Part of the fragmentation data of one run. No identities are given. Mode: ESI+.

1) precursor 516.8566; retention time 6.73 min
{"ions": {"133.087": 1000,"89.059": 912,"177.111": 533,"508.847": 448,"166.092": 286,"516.853": 281,"415.761": 238,"508.341": 238,"417.243": 221,"417.738": 218,"515.331": 213,"254.141": 210,"188.100": 198,"183.210": 195,"265.173": 167,"499.363": 156,"279.217": 142,"404.339": 133,"283.180": 130,"506.353": 127,"90.068": 119,"210.113": 110,"112.114": 108,"301.725": 105,"451.231": 105,"193.144": 99,"247.207": 99,"257.191": 99,"304.133": 99,"337.270": 99}}

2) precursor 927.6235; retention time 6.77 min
{"ions": {"927.623": 1000,"925.479": 338,"923.675": 79,"924.502": 53,"685.390": 41,"923.497": 41,"865.465": 41,"625.373": 36,"924.681": 36,"745.415": 35,"89.060": 32,"133.085": 29,"866.451": 25,"805.435": 23,"863.474": 18,"565.351": 18,"746.399": 17,"626.368": 16,"686.406": 16,"867.454": 14,"806.440": 13,"743.443": 12,"147.117": 12,"257.226": 12,"925.586": 12,"87.045": 11,"211.147": 11,"922.666": 11,"135.117": 10,"925.672": 10,"337.269": 10,"85.103": 10,"363.320": 10,"291.228": 10,"563.323": 10,"505.326": 10}}

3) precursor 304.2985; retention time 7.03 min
{"ions": {"304.301": 1000,"302.288": 63,"80.051": 39,"83.085": 29,"81.037": 25,"137.099": 23,"187.142": 20,"123.120": 19,"239.229": 19,"165.165": 18,"171.021": 18,"149.137": 15,"241.215": 15,"121.100": 14,"289.274": 14,"302.318": 14}}

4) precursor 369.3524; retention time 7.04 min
{"ions": {"369.348": 1000,"107.086": 206,"161.131": 193,"189.162": 180,"123.119": 163,"207.219": 150,"140.079": 144,"119.085": 134,"135.111": 121,"147.117": 118,"149.131": 118,"215.187": 111,"313.284": 105,"324.317": 105,"219.209": 98,"125.132": 91,"132.091": 91,"159.117": 91,"175.150": 91,"205.191": 91,"217.205": 91,"220.216": 91,"271.221": 91,"367.186": 91,"83.086": 88,"174.130": 88,"180.033": 88,"201.166": 88,"247.246": 88,"150.138": 85,"81.071": 82,"109.102": 82,"133.098": 82,"161.180": 82,"257.237": 82,"121.102": 78}}

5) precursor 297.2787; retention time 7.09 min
{"ions": {"297.281": 1000,"256.263": 172,"279.267": 163,"109.100": 125,"255.156": 91,"280.278": 77,"87.040": 71,"135.119": 57,"199.156": 51,"275.195": 51,"83.083": 49,"258.274": 49,"94.070": 47,"121.103": 45,"99.110": 40,"95.051": 39,"279.228": 35,"122.103": 34,"147.116": 34,"203.962": 27,"231.901": 27}}

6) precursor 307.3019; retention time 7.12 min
{"ions": {"305.304": 1000,"305.160": 163,"135.118": 81,"89.060": 63,"121.103": 57,"84.080": 55,"107.085": 53,"179.185": 49,"267.271": 45,"83.089": 43,"153.123": 43,"291.247": 41,"289.280": 39}}

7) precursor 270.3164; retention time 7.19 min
{"ions": {"270.318": 1000,"229.040": 65,"181.099": 61,"228.227": 59,"253.112": 41,"258.157": 41,"109.099": 37}}

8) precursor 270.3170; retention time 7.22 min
{"ions": {"270.313": 1000,"228.233": 179,"239.114": 102,"122.963": 65,"151.150": 58,"268.263": 52,"161.128": 46,"85.098": 42,"84.957": 38}}

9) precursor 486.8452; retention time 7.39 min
{"ions": {"89.060": 1000,"485.341": 449,"166.086": 431,"177.113": 358,"254.142": 322,"478.329": 313,"133.085": 262,"199.126": 235,"486.849": 235,"373.208": 223,"484.398": 187,"421.234": 169,"113.131": 166,"337.251": 166,"478.837": 154,"120.079": 151,"154.138": 151,"85.102": 139,"232.135": 135,"476.357": 133,"188.101": 123,"373.266": 123,"245.226": 111,"315.231": 111,"416.744": 105,"479.348": 105,"211.247": 102,"333.215": 102,"245.185": 99,"357.293": 99,"373.148": 99,"197.015": 96,"271.206": 96,"280.117": 96}}

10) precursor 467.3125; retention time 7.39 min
{"ions": {"467.310": 1000,"133.085": 373,"177.113": 218,"89.061": 158,"283.264": 156,"155.100": 105,"351.206": 104,"144.078": 88,"221.140": 88,"166.089": 88,"199.127": 80,"124.080": 72,"456.332": 54,"90.063": 51,"362.222": 43,"424.497": 39,"405.279": 38,"108.068": 37,"465.255": 37,"85.103": 36,"449.365": 36,"188.080": 35,"337.248": 35,"134.087": 34,"265.159": 33,"232.134": 31,"254.131": 31,"97.106": 30,"80.055": 29,"126.093": 29,"302.034": 29,"99.111": 28,"385.281": 28}}

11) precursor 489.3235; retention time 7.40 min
{"ions": {"489.320": 1000,"487.353": 161,"479.339": 158,"232.144": 123,"487.322": 112,"133.089": 109,"311.211": 107,"373.716": 107,"373.203": 104,"177.110": 101,"486.326": 101,"210.114": 96,"298.180": 96,"126.094": 90,"99.046": 87,"166.091": 87,"322.367": 87,"424.168": 87,"432.340": 87,"83.051": 85,"285.148": 85,"478.328": 82,"478.841": 79,"81.070": 76,"215.175": 76,"89.060": 74,"192.989": 74,"294.981": 74,"374.208": 74,"399.260": 74,"482.263": 74,"414.294": 71,"144.076": 68,"430.738": 68,"357.262": 66,"478.664": 66}}

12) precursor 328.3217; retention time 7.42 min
{"ions": {"328.318": 1000,"89.059": 108,"311.290": 98,"111.118": 88,"310.313": 88,"95.083": 78,"249.270": 78,"97.107": 65,"133.093": 65,"167.110": 65,"177.119": 57,"255.999": 55,"174.985": 51,"280.238": 51,"311.329": 47,"326.261": 37,"288.967": 35,"216.076": 33,"286.307": 33}}

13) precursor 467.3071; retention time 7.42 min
{"ions": {"467.309": 1000,"205.097": 193,"144.077": 127,"188.101": 112,"351.208": 104,"428.364": 100,"188.068": 93,"166.091": 87,"407.276": 78,"108.093": 74,"299.261": 72,"87.041": 68,"144.907": 68,"156.121": 68,"187.062": 68,"177.114": 66,"255.230": 66,"450.406": 66,"187.097": 61,"265.164": 61,"451.368": 61,"192.002": 59,"219.120": 59,"456.342": 59,"465.341": 59,"84.082": 57,"98.982": 57,"210.124": 57,"323.166": 55,"449.385": 55,"117.091": 53,"223.061": 53,"226.040": 53,"419.227": 53,"464.222": 53,"232.134": 51}}

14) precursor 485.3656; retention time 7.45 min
{"ions": {"485.363": 1000,"482.394": 582,"483.398": 301,"233.175": 182,"177.114": 116,"147.112": 103,"153.995": 103,"236.094": 103,"180.108": 96,"363.343": 96,"206.119": 92,"194.115": 89,"266.258": 89,"305.251": 89,"417.739": 89,"389.751": 86,"232.051": 82,"374.252": 82,"117.094": 68,"428.004": 68,"324.268": 65,"335.256": 62,"344.308": 62,"451.219": 62,"483.313": 62,"483.530": 62,"301.170": 58,"301.251": 58,"177.171": 55,"466.334": 55}}

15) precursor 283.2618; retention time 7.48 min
{"ions": {"283.263": 1000,"133.086": 49,"85.098": 48,"158.105": 34,"153.129": 32,"224.877": 31,"86.034": 28,"123.121": 27,"148.122": 24,"247.233": 22,"127.109": 21,"151.149": 21,"149.127": 20,"218.870": 20,"242.286": 20,"281.244": 20,"177.150": 19,"264.239": 19,"84.080": 17,"120.009": 17,"259.899": 15}}

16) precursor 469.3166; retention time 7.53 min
{"ions": {"469.313": 1000,"466.541": 66,"239.146": 46,"299.261": 44,"149.137": 42,"273.120": 37,"137.126": 32,"241.078": 29,"133.086": 28,"223.169": 28,"463.324": 26,"95.083": 25,"343.333": 25,"81.069": 25,"239.237": 25,"467.306": 24,"289.291": 23,"322.317": 23,"345.282": 23,"409.311": 23,"292.283": 22,"366.244": 22,"231.178": 21,"183.177": 20,"190.116": 20,"205.192": 20,"284.108": 20,"187.043": 19,"462.402": 19,"467.384": 19,"97.100": 18,"309.266": 18,"449.385": 18,"347.320": 17,"237.225": 16,"151.151": 15}}

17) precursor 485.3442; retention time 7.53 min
{"ions": {"485.345": 1000,"482.399": 242,"483.402": 93,"206.119": 38,"352.312": 25,"89.060": 24,"339.337": 23,"188.008": 22,"297.268": 22,"129.030": 21,"159.125": 21,"481.844": 21,"88.044": 21,"309.223": 21,"365.325": 21,"95.087": 20,"442.395": 20,"137.132": 19,"194.118": 19,"180.092": 18,"283.266": 18,"313.271": 18,"445.194": 18,"481.528": 18,"466.381": 18,"483.337": 18,"464.267": 17,"231.086": 16,"481.198": 16,"482.277": 16,"150.102": 15,"220.134": 15,"221.142": 15,"279.273": 15,"337.877": 15,"305.254": 13}}

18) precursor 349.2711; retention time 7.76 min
{"ions": {"349.269": 1000,"223.121": 41,"181.029": 32,"95.854": 31,"347.287": 29,"347.331": 29,"151.124": 28,"219.173": 28,"207.093": 25,"293.209": 25,"135.001": 23,"199.170": 22,"289.283": 22,"157.101": 21,"302.287": 21,"305.219": 20,"149.135": 18,"227.177": 17}}

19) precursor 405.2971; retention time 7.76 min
{"ions": {"405.298": 1000,"155.011": 140,"166.168": 118,"365.170": 107,"270.088": 96,"361.150": 96,"119.055": 90,"259.080": 90,"177.159": 85,"155.954": 82,"125.022": 79,"265.091": 77,"335.341": 74,"348.161": 71,"191.059": 68,"337.148": 66,"335.162": 60,"326.172": 58,"297.339": 55,"97.102": 52,"120.082": 52,"285.081": 52,"328.151": 52,"379.146": 52,"403.295": 52,"219.063": 49,"246.138": 49,"243.037": 47}}

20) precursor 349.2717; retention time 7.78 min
{"ions": {"349.269": 1000,"175.149": 129,"259.181": 129,"331.270": 129,"121.106": 126,"347.267": 102,"121.062": 99,"179.147": 99,"195.132": 99,"307.304": 99,"119.084": 95,"173.143": 85,"85.102": 82,"199.170": 75,"287.056": 75,"83.084": 68,"95.082": 65,"204.184": 61,"107.075": 58}}

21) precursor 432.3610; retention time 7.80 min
{"ions": {"414.348": 1000,"151.075": 393,"415.352": 370,"191.105": 177,"150.067": 73,"432.358": 68,"120.082": 51,"413.347": 51,"416.356": 48,"430.328": 48,"177.093": 39,"430.380": 36,"414.304": 35,"203.108": 33,"415.313": 33,"122.073": 30,"205.126": 30,"166.086": 29,"192.113": 23,"123.078": 22,"131.044": 22,"165.090": 22,"232.130": 20,"119.086": 18,"190.099": 18,"235.239": 18,"85.101": 18,"176.082": 18,"178.094": 18,"197.007": 18,"121.063": 17,"137.130": 17,"234.218": 17,"247.237": 17,"297.203": 17,"419.362": 17}}

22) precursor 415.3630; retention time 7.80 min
{"ions": {"151.075": 1000,"191.106": 313,"152.077": 223,"415.361": 101,"150.058": 66,"119.088": 61,"283.268": 59,"83.085": 57,"192.113": 55,"413.282": 55,"413.346": 55,"123.078": 53,"189.092": 53,"205.120": 38,"96.052": 36,"129.088": 34,"155.168": 33,"153.112": 32,"179.105": 32,"201.053": 32,"297.280": 32,"175.149": 30,"400.319": 30,"95.087": 29,"125.088": 29,"205.221": 29,"309.280": 29,"89.060": 28,"290.224": 28,"401.363": 28,"85.101": 27,"107.084": 27,"109.105": 26,"137.097": 26,"309.249": 26,"369.271": 26}}

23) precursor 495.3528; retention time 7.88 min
{"ions": {"311.295": 1000,"89.060": 306,"312.299": 227,"133.085": 218,"298.281": 133,"177.111": 97,"493.346": 58,"87.043": 57,"313.305": 46,"81.072": 40,"111.078": 33,"134.090": 33,"425.286": 33,"297.268": 31,"175.096": 27,"434.288": 27,"221.129": 25,"252.251": 25,"440.841": 25,"493.399": 25,"265.177": 25,"137.133": 24,"159.119": 24,"181.083": 24,"124.081": 23,"151.153": 23,"407.379": 23,"155.095": 22,"311.376": 22,"475.376": 22,"176.147": 22,"93.076": 21,"195.123": 21,"109.102": 20,"436.310": 20,"129.056": 20}}

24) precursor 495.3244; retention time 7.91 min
{"ions": {"495.322": 1000,"311.294": 842,"133.087": 255,"89.060": 203,"312.299": 201,"177.112": 83,"493.356": 53,"267.271": 50,"87.045": 49,"221.143": 49,"117.093": 43,"327.199": 41,"313.306": 39,"96.088": 37,"134.092": 36,"311.244": 29,"90.065": 27,"81.070": 26,"111.076": 26,"80.055": 25,"397.251": 25,"302.220": 24,"124.081": 23,"157.120": 23,"448.440": 23,"87.065": 22,"155.098": 21,"200.120": 21,"195.104": 21,"433.309": 21,"163.149": 20,"282.290": 20,"176.135": 19,"330.742": 19,"114.054": 19,"161.113": 18}}

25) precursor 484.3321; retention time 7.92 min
{"ions": {"311.294": 1000,"482.403": 232,"312.292": 156,"210.118": 97,"112.122": 78,"115.112": 70,"378.221": 64,"109.103": 62,"173.159": 59,"377.208": 59,"89.063": 57,"333.190": 55,"403.483": 47,"231.054": 45,"267.270": 45,"177.115": 41,"85.102": 40,"117.093": 40,"95.082": 38,"88.053": 34,"185.134": 34,"188.104": 34,"481.370": 33,"97.100": 32,"117.069": 31,"253.851": 31,"177.163": 30,"313.304": 30,"464.414": 30,"170.151": 29,"81.067": 27,"102.057": 27,"199.132": 27}}

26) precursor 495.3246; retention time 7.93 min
{"ions": {"495.323": 1000,"311.294": 488,"312.298": 248,"133.088": 124,"123.117": 117,"80.057": 98,"283.259": 93,"493.341": 93,"474.205": 89,"151.118": 79,"470.795": 79,"347.368": 77,"171.015": 75,"317.325": 75,"492.435": 75,"435.316": 72,"175.083": 70,"315.305": 65,"327.198": 65,"418.373": 65,"221.023": 63,"226.183": 63,"89.059": 61,"119.088": 58,"169.034": 56,"191.145": 56,"362.303": 56,"115.111": 54,"187.144": 54,"261.257": 54,"346.098": 54,"385.229": 54,"81.071": 51,"178.168": 51}}

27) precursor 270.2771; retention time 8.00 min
{"ions": {"270.279": 1000,"85.101": 120,"97.103": 46,"141.017": 44,"237.090": 34,"268.298": 32,"157.085": 31,"239.121": 31}}

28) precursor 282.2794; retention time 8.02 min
{"ions": {"282.276": 1000,"121.097": 500,"95.086": 436,"82.065": 418,"83.087": 418,"89.059": 418,"109.102": 354,"266.260": 354,"139.160": 309,"181.157": 282,"139.133": 264,"110.094": 255,"97.098": 245,"107.086": 245,"84.081": 236,"236.877": 209,"113.097": 191,"171.135": 191,"111.080": 182,"205.197": 182,"115.092": 173,"123.118": 173}}

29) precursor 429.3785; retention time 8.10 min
{"ions": {"165.091": 1000,"137.100": 124,"166.099": 105,"190.085": 86,"151.075": 82,"182.197": 82,"89.062": 80,"427.312": 78,"179.114": 74,"191.104": 72,"83.070": 70,"152.145": 65,"239.177": 65,"129.008": 63,"187.156": 63,"189.088": 63,"164.911": 57,"137.058": 55,"216.182": 55,"242.189": 55,"159.078": 53,"325.286": 53,"369.370": 53,"387.380": 53,"169.097": 51,"201.162": 51,"171.019": 44,"175.148": 44,"317.208": 44,"166.075": 42,"190.993": 42,"342.969": 40,"354.318": 40,"215.080": 38,"255.206": 38,"410.327": 38}}

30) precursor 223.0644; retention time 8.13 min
{"ions": {"192.001": 1000,"209.010": 863,"200.977": 836,"155.975": 809,"207.030": 562,"182.968": 466,"205.199": 411,"165.972": 370,"178.956": 329,"115.944": 302,"159.948": 260,"177.973": 233,"177.949": 219}}

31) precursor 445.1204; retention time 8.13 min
{"ions": {"165.093": 1000,"359.026": 186,"429.081": 172,"83.084": 115,"311.295": 110,"225.038": 99,"164.080": 79,"360.019": 61,"429.365": 60,"333.322": 57,"427.355": 55,"89.035": 53,"215.114": 53,"235.139": 52,"300.056": 52,"431.090": 52,"85.100": 47,"343.969": 47,"355.755": 42,"428.366": 42,"191.157": 40,"289.219": 40,"427.255": 40,"164.930": 39,"177.087": 39,"268.006": 39,"233.161": 37,"166.094": 36,"368.292": 36,"137.096": 34,"151.107": 34,"183.171": 34,"294.055": 34,"219.137": 32,"325.286": 32,"400.243": 32}}

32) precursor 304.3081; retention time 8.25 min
{"ions": {"80.051": 1000,"145.998": 119,"179.073": 116,"302.309": 113,"133.101": 94,"97.102": 81,"85.100": 69,"109.060": 63,"114.060": 63,"219.216": 60,"245.096": 60}}

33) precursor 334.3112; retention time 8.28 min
{"ions": {"334.314": 1000,"332.330": 116,"166.170": 81,"240.236": 70,"139.076": 61,"317.295": 61,"166.119": 57,"318.884": 57,"152.097": 50,"81.032": 48,"227.191": 39,"184.900": 37}}

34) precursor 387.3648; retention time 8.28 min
{"ions": {"387.363": 1000,"83.086": 179,"385.299": 179,"99.015": 145,"203.092": 138,"189.086": 135,"149.135": 128,"161.093": 124,"167.179": 117,"119.080": 110,"201.166": 110,"207.208": 110,"161.131": 107,"273.265": 107,"301.189": 107,"85.069": 103,"107.014": 103,"159.112": 103,"147.122": 100,"148.118": 100,"385.368": 97,"233.231": 93,"117.072": 90,"249.248": 90,"275.237": 90,"238.169": 86,"287.277": 86,"240.000": 83,"268.276": 83,"193.193": 79,"173.128": 76,"295.190": 72,"225.046": 69,"175.060": 65,"215.185": 65,"340.337": 65}}

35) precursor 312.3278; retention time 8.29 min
{"ions": {"312.329": 1000,"149.132": 86,"212.245": 74,"123.113": 69,"231.211": 65,"310.324": 58,"191.143": 54,"265.253": 53,"205.195": 49,"308.897": 46,"97.103": 42,"255.059": 42,"229.200": 37,"203.101": 32,"309.313": 28}}

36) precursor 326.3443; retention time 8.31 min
{"ions": {"326.344": 1000,"284.295": 113,"130.069": 87,"171.086": 77,"97.100": 73,"286.307": 73,"86.063": 63,"77.001": 61,"299.255": 54,"187.147": 52,"202.104": 49,"185.137": 42,"269.130": 42,"324.334": 40}}

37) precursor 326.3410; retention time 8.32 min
{"ions": {"326.345": 1000,"284.300": 221,"324.329": 147,"285.285": 112,"268.268": 91,"82.075": 83,"296.238": 64,"251.233": 59,"155.020": 56,"197.087": 56,"213.160": 56,"232.129": 56,"271.236": 51,"85.103": 48,"189.156": 48,"286.273": 43}}

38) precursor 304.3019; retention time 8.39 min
{"ions": {"304.300": 1000,"80.050": 115,"249.075": 10,"125.134": 7,"96.044": 6,"148.077": 6,"81.070": 6,"144.076": 6,"284.264": 6}}

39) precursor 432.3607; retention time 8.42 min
{"ions": {"191.107": 1000,"432.361": 487,"164.083": 227,"192.116": 140,"151.075": 108,"98.983": 103,"189.091": 99,"190.099": 77,"152.085": 64,"135.079": 52,"203.102": 42,"123.114": 33,"213.005": 33,"217.122": 33,"175.075": 32,"145.103": 31,"164.122": 30,"194.996": 29,"153.053": 27,"413.341": 25,"293.289": 23,"276.278": 23,"414.338": 23,"153.090": 21,"155.090": 21,"163.075": 21,"198.017": 21,"122.062": 20,"214.986": 20,"111.080": 20,"281.155": 20,"415.361": 20,"85.035": 19,"149.086": 18,"153.167": 18,"178.999": 18}}

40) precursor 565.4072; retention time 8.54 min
{"ions": {"311.297": 1000,"565.408": 795,"310.313": 123,"312.297": 120,"117.089": 119,"282.280": 79,"311.255": 79,"283.285": 73,"562.440": 65,"281.871": 64,"119.095": 61,"232.154": 53,"85.101": 51,"359.979": 51,"530.344": 51,"99.074": 48,"136.122": 48,"230.821": 48,"157.120": 46,"283.207": 44,"284.264": 44,"402.386": 44,"563.423": 44,"263.144": 42,"327.327": 42,"253.975": 40,"224.161": 39,"273.141": 39,"299.303": 39,"538.101": 39,"159.121": 37,"267.235": 37,"419.230": 37,"435.336": 37,"563.321": 37,"81.033": 36}}

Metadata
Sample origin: Homo sapiens
Acquired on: maXis
Study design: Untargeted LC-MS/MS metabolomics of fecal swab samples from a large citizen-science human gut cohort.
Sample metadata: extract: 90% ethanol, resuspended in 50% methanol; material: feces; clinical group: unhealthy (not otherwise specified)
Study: AmericanGut3K dataset
MassIVE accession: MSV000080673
